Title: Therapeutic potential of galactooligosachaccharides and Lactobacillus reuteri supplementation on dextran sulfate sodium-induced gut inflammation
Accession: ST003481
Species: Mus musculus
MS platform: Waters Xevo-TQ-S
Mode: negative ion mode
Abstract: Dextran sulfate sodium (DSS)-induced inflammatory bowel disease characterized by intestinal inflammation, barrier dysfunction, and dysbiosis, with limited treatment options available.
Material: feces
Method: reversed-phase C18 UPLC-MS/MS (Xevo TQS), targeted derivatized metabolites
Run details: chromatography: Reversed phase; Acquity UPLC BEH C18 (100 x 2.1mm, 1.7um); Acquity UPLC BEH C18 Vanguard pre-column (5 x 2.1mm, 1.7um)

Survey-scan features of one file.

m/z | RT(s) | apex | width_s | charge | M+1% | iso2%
466.300 | 764 | 5.9e4 | 2 | - | - | -
390.300 | 765 | 3.6e3 | 2 | - | - | -
472.300 | 769 | 2.7e5 | 3 | - | - | -
428.300 | 771 | 1.8e4 | 3 | - | - | -
390.300 | 772 | 9.8e4 | 2 | - | - | -
466.300 | 775 | 5.8e5 | 3 | - | - | -
421.300 | 776 | 7.2e3 | 1 | - | - | -
428.300 | 777 | 3.9e4 | 2 | - | - | -
390.300 | 778 | 4.0e6 | 2 | - | - | -
416.100 | 782 | 8.9e6 | 3 | - | - | -
390.300 | 783 | 1.0e4 | 1 | - | - | -
416.100 | 786 | 8.9e6 | 2 | - | - | -
428.300 | 786 | 1.7e4 | 2 | - | - | -
390.300 | 788 | 1.0e4 | 2 | - | - | -
466.300 | 788 | 1.3e6 | 2 | - | - | -
